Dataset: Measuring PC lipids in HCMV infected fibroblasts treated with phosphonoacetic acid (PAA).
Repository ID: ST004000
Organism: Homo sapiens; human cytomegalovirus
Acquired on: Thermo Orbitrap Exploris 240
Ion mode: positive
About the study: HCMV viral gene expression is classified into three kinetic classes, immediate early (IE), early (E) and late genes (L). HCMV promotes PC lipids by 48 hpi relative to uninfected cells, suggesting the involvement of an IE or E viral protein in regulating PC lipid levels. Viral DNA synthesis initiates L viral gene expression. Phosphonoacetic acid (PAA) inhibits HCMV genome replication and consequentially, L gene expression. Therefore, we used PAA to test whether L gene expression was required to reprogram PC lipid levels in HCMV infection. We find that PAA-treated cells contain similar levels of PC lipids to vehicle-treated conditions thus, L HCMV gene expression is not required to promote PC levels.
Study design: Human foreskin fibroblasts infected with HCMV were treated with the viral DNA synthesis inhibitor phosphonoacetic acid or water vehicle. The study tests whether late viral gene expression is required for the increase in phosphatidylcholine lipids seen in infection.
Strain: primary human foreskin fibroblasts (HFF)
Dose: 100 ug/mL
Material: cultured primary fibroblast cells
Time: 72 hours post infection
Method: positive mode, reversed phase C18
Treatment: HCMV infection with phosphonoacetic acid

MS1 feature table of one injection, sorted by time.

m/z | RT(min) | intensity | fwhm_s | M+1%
576.417 | 19.26 | 2.4e5 | 131 | -
236.173 | 19.26 | 7.0e4 | 9 | -
575.175 | 19.26 | 6.9e4 | 26 | -
596.609 | 19.28 | 8.0e4 | 69 | -
238.103 | 19.28 | 7.7e4 | 78 | -
216.196 | 19.28 | 7.0e4 | 11 | -
514.845 | 19.28 | 6.9e4 | 16 | -
614.483 | 19.29 | 9.2e4 | 53 | -
556.442 | 19.29 | 7.2e4 | 46 | -
625.237 | 19.29 | 6.7e4 | 23 | -
544.137 | 19.29 | 6.4e4 | 14 | -
726.502 | 19.31 | 9.7e4 | 24 | -
835.239 | 19.31 | 8.8e4 | 162 | -
220.206 | 19.31 | 7.4e4 | 24 | -
564.426 | 19.31 | 6.7e4 | 14 | -
217.107 | 19.33 | 9.0e4 | 42 | -
234.185 | 19.33 | 8.7e4 | 14 | -
577.421 | 19.34 | 1.3e5 | 15 | -
422.327 | 19.34 | 6.5e4 | 30 | -
533.403 | 19.37 | 6.7e4 | 16 | -
733.452 | 19.37 | 6.5e4 | 11 | -
691.405 | 19.39 | 1.1e5 | 40 | -
521.403 | 19.39 | 6.4e4 | 6 | -
561.159 | 19.41 | 6.3e4 | 10 | -
680.703 | 19.42 | 7.0e4 | 13 | -
518.384 | 19.46 | 1.2e5 | 60 | -
626.282 | 19.46 | 1.1e5 | 18 | -
705.421 | 19.46 | 9.1e4 | 20 | -
310.913 | 19.46 | 6.6e4 | 12 | -
208.206 | 19.46 | 6.5e4 | 13 | -
515.424 | 19.46 | 6.3e4 | 14 | -
640.663 | 19.46 | 6.1e4 | 6 | -
379.916 | 19.47 | 9.4e4 | 67 | -
724.534 | 19.47 | 8.0e4 | 75 | -
223.181 | 19.47 | 6.3e4 | 8 | -
548.266 | 19.47 | 6.2e4 | 15 | -
297.219 | 19.49 | 2.3e5 | 117 | -
561.434 | 19.49 | 6.7e4 | 14 | -
520.436 | 19.49 | 6.7e4 | 9 | -
215.220 | 19.49 | 6.0e4 | 9 | -
562.446 | 19.50 | 1.2e5 | 17 | -
300.072 | 19.52 | 8.6e4 | 66 | -
556.255 | 19.52 | 8.4e4 | 9 | -
251.164 | 19.52 | 7.2e4 | 7 | -
213.204 | 19.54 | 7.7e4 | 16 | -
209.165 | 19.54 | 6.7e4 | 22 | -
447.347 | 19.55 | 9.2e4 | 26 | -
872.651 | 19.55 | 9.1e4 | 57 | -
211.194 | 19.57 | 1.2e5 | 46 | -
507.423 | 19.57 | 7.6e4 | 15 | -
547.418 | 19.57 | 6.5e4 | 7 | -
536.165 | 19.58 | 6.8e4 | 12 | -
906.259 | 19.62 | 7.3e4 | 13 | -
240.232 | 19.63 | 9.1e4 | 39 | -
448.342 | 19.65 | 1.4e5 | 16 | -
815.585 | 19.65 | 1.3e5 | 16 | -
467.382 | 19.65 | 1.1e5 | 25 | -
726.502 | 19.65 | 9.7e4 | 32 | -
762.218 | 19.65 | 6.9e4 | 17 | -
908.257 | 19.65 | 6.2e4 | 11 | -
210.185 | 19.65 | 6.1e4 | 10 | -
506.420 | 19.66 | 1.6e5 | 15 | -
591.437 | 19.66 | 9.8e4 | 69 | -
687.202 | 19.68 | 8.1e4 | 14 | -
610.624 | 19.68 | 7.6e4 | 28 | -
707.491 | 19.68 | 7.5e4 | 22 | -
318.244 | 19.70 | 1.3e5 | 9 | -
438.379 | 19.70 | 8.7e4 | 55 | -
719.436 | 19.70 | 8.7e4 | 21 | -
658.510 | 19.70 | 6.5e4 | 6 | -
445.120 | 19.70 | 6.4e4 | 18 | -
207.186 | 19.71 | 9.4e4 | 15 | -
422.327 | 19.71 | 8.9e4 | 48 | -
298.211 | 19.71 | 6.6e4 | 11 | -
547.455 | 19.71 | 6.0e4 | 8 | -
578.441 | 19.73 | 7.3e4 | 22 | -
562.281 | 19.73 | 6.5e4 | 13 | -
680.703 | 19.74 | 8.4e4 | 14 | -
765.608 | 19.74 | 6.7e4 | 11 | -
582.862 | 19.74 | 6.5e4 | 9 | -
535.824 | 19.74 | 6.5e4 | 12 | -
462.358 | 19.74 | 6.1e4 | 19 | -
498.244 | 19.74 | 6.0e4 | 14 | -
371.101 | 19.76 | 7.8e4 | 72 | -
266.223 | 19.76 | 7.3e4 | 44 | -
908.258 | 19.79 | 6.5e4 | 14 | -
624.236 | 19.81 | 9.1e4 | 33 | -
724.534 | 19.81 | 8.8e4 | 32 | -
800.594 | 19.81 | 6.8e4 | 33 | -
625.238 | 19.82 | 6.9e4 | 8 | -
489.313 | 19.84 | 9.5e4 | 25 | -
394.347 | 19.84 | 7.3e4 | 11 | -
251.164 | 19.84 | 6.4e4 | 11 | -
558.452 | 19.86 | 1.2e5 | 11 | -
220.206 | 19.86 | 6.7e4 | 13 | -
753.568 | 19.87 | 1.1e5 | 73 | -
592.457 | 19.87 | 7.0e4 | 13 | -
589.760 | 19.87 | 6.0e4 | 8 | -
355.070 | 19.89 | 9.2e4 | 56 | -
240.232 | 19.89 | 7.6e4 | 10 | -
